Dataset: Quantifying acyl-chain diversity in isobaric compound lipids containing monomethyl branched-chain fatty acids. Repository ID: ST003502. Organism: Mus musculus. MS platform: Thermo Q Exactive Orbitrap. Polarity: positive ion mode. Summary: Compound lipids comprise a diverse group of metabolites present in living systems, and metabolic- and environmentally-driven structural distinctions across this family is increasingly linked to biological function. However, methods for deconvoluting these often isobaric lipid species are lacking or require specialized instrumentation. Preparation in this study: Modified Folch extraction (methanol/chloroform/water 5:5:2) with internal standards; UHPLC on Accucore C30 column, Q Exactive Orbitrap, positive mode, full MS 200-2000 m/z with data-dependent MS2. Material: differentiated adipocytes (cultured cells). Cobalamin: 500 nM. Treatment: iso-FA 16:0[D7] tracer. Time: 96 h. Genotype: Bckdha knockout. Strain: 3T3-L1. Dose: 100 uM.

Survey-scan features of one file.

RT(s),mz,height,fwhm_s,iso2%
164,1017.7083,1.1e6,5,-
164,403.2926,8.9e5,7,-
164,381.3105,8.4e5,14,-
165,763.0403,3.1e6,6,-
165,669.8081,2.5e6,7,-
165,703.8310,1.9e6,7,-
165,966.6746,1.6e6,6,-
165,631.9519,1.4e6,6,-
165,309.2266,7.0e5,15,-
165,353.1904,5.8e5,5,-
166,842.5937,2.8e6,7,-
166,635.7855,2.7e6,7,-
166,567.7401,2.6e6,6,-
166,601.7630,2.5e6,7,-
166,893.6277,2.4e6,7,-
166,609.4363,1.9e6,8,-
166,660.9729,1.6e6,8,-
166,944.6613,1.6e6,7,-
166,533.7179,1.5e6,6,-
166,406.3521,1.4e6,7,-
166,723.1781,1.3e6,6,-
166,973.6826,1.2e6,6,-
166,428.3214,1.0e6,16,-
166,995.6963,9.5e5,7,-
166,530.3896,8.4e5,15,-
166,427.2270,8.4e5,9,-
166,558.9050,8.1e5,5,-
166,1047.2314,8.0e5,6,-
166,772.2108,7.7e5,5,-
166,742.8602,7.6e5,7,-
166,757.2007,7.5e5,6,-
166,1024.7168,6.8e5,5,-
167,820.5798,3.4e6,6,-
167,655.1330,2.3e6,8,-
167,638.4578,2.3e6,8,-
167,871.6145,2.1e6,8,-
167,689.1553,2.0e6,7,-
167,621.1101,2.0e6,7,-
167,553.0650,1.7e6,6,-
167,922.6482,1.7e6,7,-
167,951.6691,1.2e6,6,-
167,384.2950,1.2e6,16,-
167,425.3103,1.1e6,15,-
167,250.1774,1.0e6,9,-
167,253.1403,9.9e5,16,-
167,207.0987,9.1e5,15,-
167,514.7047,8.6e5,7,-
167,587.9260,8.6e5,8,-
167,367.2685,7.1e5,13,-
167,1003.2053,6.9e5,5,-
167,528.3740,6.5e5,9,-
167,727.8499,5.9e5,5,-
167,485.3553,5.9e5,10,-
167,507.3684,5.6e5,10,-
167,822.0816,4.6e5,4,-
167,389.2499,3.8e5,11,-
168,769.5465,2.8e6,7,-
168,849.6012,2.2e6,7,-
168,362.3259,2.1e6,14,-
168,587.0875,2.0e6,6,-
168,606.4350,2.0e6,7,-
168,640.4576,1.7e6,7,-
168,900.6358,1.3e6,8,-
168,616.9470,1.2e6,9,-
168,301.0747,1.1e6,9,-
168,708.5025,1.1e6,7,-
168,519.0426,1.1e6,6,-
168,659.8045,1.1e6,7,-
168,444.3164,5.3e5,11,-
168,362.2296,4.7e5,6,-
169,696.4995,3.0e6,8,-
169,667.4785,3.0e6,9,-
169,645.4650,2.9e6,9,-
169,798.5674,2.5e6,8,-
169,329.1926,2.4e6,17,-
169,572.4156,2.0e6,11,-
169,674.4814,1.9e6,8,-
169,538.3899,1.5e6,6,-
169,625.7821,1.4e6,7,-
169,878.6226,1.2e6,8,-
169,591.7596,1.1e6,8,-
169,693.8270,8.6e5,5,-
169,447.2921,7.6e5,15,-
169,405.2451,7.2e5,15,-
169,713.5097,5.5e5,6,-
169,793.0640,4.7e5,6,-
169,488.3421,4.1e5,9,-
169,1054.7420,4.1e5,8,-
170,747.5331,2.9e6,9,-
170,776.5536,2.6e6,7,-
170,827.5890,1.6e6,9,-
170,483.3524,1.2e6,13,-
170,565.4108,1.1e6,11,-
170,432.2376,1.0e6,15,-
170,514.3751,8.1e5,15,-
170,536.3900,7.6e5,11,-
170,929.6563,7.4e5,8,-
170,907.6434,7.1e5,8,-
170,502.3851,6.3e5,12,-
170,679.1521,6.2e5,9,-
170,284.1542,5.4e5,13,-
170,980.6895,5.1e5,7,-
170,504.7017,4.7e5,8,-
170,664.4779,4.6e5,9,-
170,391.2294,1.0e6,16,-
170,557.7375,9.8e5,9,-
170,611.1066,8.5e5,7,-
170,505.3342,7.5e5,9,-
170,523.7142,6.4e5,6,-
170,357.2239,5.6e5,14,-
170,340.2480,5.3e5,13,-
170,698.4987,4.9e5,7,-
170,958.6780,4.3e5,8,-
170,241.1403,4.2e5,13,-
170,326.2531,3.8e5,12,-
171,725.5205,2.0e6,9,-
171,318.2998,2.0e6,16,-
171,594.4317,1.4e6,11,-
171,543.3972,1.4e6,11,-
171,367.2009,1.3e6,15,-
171,387.1797,9.7e5,15,-
171,645.1292,9.4e5,6,-
171,577.0841,8.5e5,8,-
171,543.0617,6.4e5,9,-
171,281.1952,4.7e5,10,-
171,271.1509,4.3e5,11,-
172,373.2189,3.3e6,16,-
172,703.5072,2.1e6,9,-
172,623.4521,1.7e6,10,-
172,805.5757,1.3e6,9,-
172,674.9880,1.3e6,10,-
172,419.2607,1.3e6,17,-
172,343.2083,1.1e6,16,-
172,856.6095,9.5e5,9,-
172,486.3630,9.4e5,16,-
172,504.3668,5.5e5,9,-
172,562.4095,5.0e5,9,-
172,401.2502,4.6e5,11,-
172,265.2006,3.3e5,9,-
173,501.3822,3.3e6,16,-
173,293.1085,1.7e6,15,-
173,387.2344,1.7e6,17,-
173,652.4735,1.6e6,11,-
173,754.5414,1.5e6,9,-
173,646.4725,8.3e5,11,-
173,834.5957,7.1e5,9,-
173,664.8114,7.0e5,7,-
173,572.9209,7.0e5,12,-
173,885.6306,6.8e5,8,-
173,521.3840,5.9e5,10,-
173,492.3631,5.0e5,9,-
173,464.3727,4.2e5,16,-
173,937.1664,4.2e5,9,-
173,514.8781,3.7e5,11,-
173,484.3494,3.6e5,11,-
173,698.8341,3.4e5,7,-
173,651.1208,3.1e5,7,-
174,601.4393,1.2e6,13,-
174,783.5628,1.1e6,9,-
174,297.1665,8.8e5,15,-
174,544.4056,8.3e5,15,-
174,352.1820,6.3e5,11,-
174,433.2761,5.7e5,14,-
174,582.0905,4.5e5,6,-
174,279.1089,4.3e5,8,-
174,279.1063,4.1e5,9,-
174,259.1243,4.0e5,11,-
174,415.2109,4.0e5,11,-
175,630.4595,1.1e6,12,-
175,323.2422,4.9e5,11,-
175,621.7702,4.2e5,5,-
175,821.5700,3.8e5,6,-
175,499.3713,3.7e5,16,-
175,550.9073,3.7e5,13,-
175,337.2580,3.6e5,12,-
175,615.7786,3.5e5,10,-
176,228.1956,9.7e5,15,-
176,835.0982,7.3e5,9,-
176,630.9620,6.9e5,12,-
176,340.2689,5.6e5,14,-
176,596.4314,5.4e5,9,-
176,863.6173,4.5e5,12,-
176,687.3892,4.1e5,9,-
176,450.3573,3.6e5,20,-
176,521.8860,3.5e5,14,-
176,547.7335,3.3e5,6,-
176,426.3048,3.2e5,9,-
176,274.2737,1.4e6,16,-
176,681.4943,1.4e6,11,-
176,733.0302,9.8e5,9,-
176,398.3107,9.4e5,13,-
176,812.5844,7.3e5,9,-
176,579.4262,6.5e5,13,-
176,762.0510,6.0e5,11,-
176,354.2844,5.5e5,15,-
176,541.3943,4.6e5,12,-
176,412.3264,4.5e5,16,-
176,460.2687,4.5e5,15,-
176,394.2289,3.5e5,10,-
176,279.2160,3.2e5,9,-
